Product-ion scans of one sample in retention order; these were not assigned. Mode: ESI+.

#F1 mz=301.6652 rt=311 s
m/z  I
93.008  13.5
146.061  22.3
152.998  9.9
159.068  100.0
160.069  16.1
172.072  44.7
173.079  41.7
174.050  21.6
175.062  58.2
185.080  34.4
186.089  13.5
188.077  12.1
200.064  13.5
215.122  19.4
227.084  10.3
230.931  9.9
286.185  24.5
299.215  31.1

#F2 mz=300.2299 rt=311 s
m/z  I
146.058  4.6
146.995  2.7
156.040  3.7
158.058  2.8
159.068  9.3
160.070  3.8
168.080  5.7
172.074  13.9
173.082  3.1
175.058  8.2
184.076  16.9
185.080  8.6
186.088  8.1
199.096  2.7
212.020  3.3
245.116  3.5
298.215  42.7
300.230  100.0

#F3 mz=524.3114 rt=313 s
m/z  I
98.971  15.4
153.124  14.1
171.138  12.7
187.056  14.1
203.027  18.6
204.023  12.7
209.085  15.4
211.130  100.0
227.092  15.0
263.044  19.0
263.118  13.1
305.120  16.3
347.129  14.7
357.194  77.8
381.261  91.5
391.163  20.9
409.170  16.7
415.227  29.7

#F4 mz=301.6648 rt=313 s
m/z  I
70.945  17.9
159.062  100.0
160.076  17.2
174.052  19.3
176.072  46.2
184.077  18.6
185.074  35.2
186.060  37.9
188.069  18.6
198.090  18.6
200.082  18.6
207.047  22.7
226.084  17.2
245.170  17.9
256.169  17.9
282.287  20.7
298.212  31.7
299.217  74.5

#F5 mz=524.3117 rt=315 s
m/z  I
85.028  20.5
153.130  29.2
185.014  17.0
203.021  16.5
211.130  64.0
227.096  29.1
245.044  21.7
245.105  37.2
263.043  27.3
263.117  25.4
287.114  28.5
305.125  19.7
331.139  33.2
357.188  100.0
381.261  92.0
409.180  26.3
415.242  25.9
433.242  14.4

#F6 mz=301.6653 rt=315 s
m/z  I
83.050  22.8
157.021  21.3
159.067  100.0
160.065  27.9
162.053  29.4
167.024  22.0
171.034  25.0
172.077  52.2
175.064  36.8
186.083  32.3
203.050  22.8
209.088  22.0
209.993  30.1
227.098  38.2
245.116  24.3
284.153  20.6
298.172  27.2
299.216  47.8

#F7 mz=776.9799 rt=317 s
m/z  I
85.029  17.2
129.057  27.0
171.137  18.1
263.050  11.2
287.115  18.1
305.123  16.1
329.125  10.9
331.137  20.7
378.745  11.8
409.172  27.7
433.241  10.8
451.282  13.5
451.785  10.6
543.278  62.2
561.291  100.0
562.296  30.5
563.291  10.8
755.494  16.7

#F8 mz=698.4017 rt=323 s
m/z  I
71.053  20.5
85.030  19.2
129.057  24.9
147.067  29.6
171.133  18.2
185.017  22.2
203.020  21.2
273.136  17.8
315.101  55.9
318.125  20.5
333.108  32.3
409.174  28.3
409.291  100.0
503.246  25.9
537.213  23.2
555.242  18.2
555.344  51.5
565.263  19.9

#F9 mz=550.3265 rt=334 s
m/z  I
85.033  11.6
124.997  12.4
158.995  12.2
191.009  10.2
203.023  16.8
203.094  14.4
211.129  55.0
235.093  20.4
253.108  26.2
263.046  32.9
305.137  30.4
317.124  12.2
331.148  17.7
334.982  10.8
347.150  16.0
357.191  100.0
391.157  10.8
407.278  78.2

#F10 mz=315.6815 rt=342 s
m/z  I
132.077  9.7
146.064  24.2
147.071  27.4
162.046  15.5
171.026  12.9
172.078  10.6
174.054  20.3
175.061  100.0
184.078  10.6
186.055  24.5
187.067  12.3
188.069  42.2
189.075  16.8
202.086  26.1
203.098  14.5
221.097  11.0
313.207  14.5
314.105  10.6

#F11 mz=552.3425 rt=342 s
m/z  I
98.978  10.1
129.057  9.9
177.004  9.1
203.020  12.0
211.129  29.8
221.024  10.8
239.162  19.9
245.030  9.9
273.131  9.6
299.108  10.3
317.131  11.1
329.127  11.1
333.164  14.2
357.184  59.4
385.227  13.7
391.156  11.1
409.289  100.0
461.280  22.4

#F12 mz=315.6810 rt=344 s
m/z  I
107.069  10.7
132.048  8.9
160.071  11.0
161.072  11.7
174.056  38.4
175.061  60.1
176.070  24.2
186.052  20.3
188.071  100.0
189.075  24.6
192.067  11.0
216.096  11.4
224.114  10.3
243.148  14.6
247.059  10.7
296.337  9.6
297.336  11.4
305.013  9.3

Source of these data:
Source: Pseudomonas aeruginosa
Mass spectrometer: microTOF LC
This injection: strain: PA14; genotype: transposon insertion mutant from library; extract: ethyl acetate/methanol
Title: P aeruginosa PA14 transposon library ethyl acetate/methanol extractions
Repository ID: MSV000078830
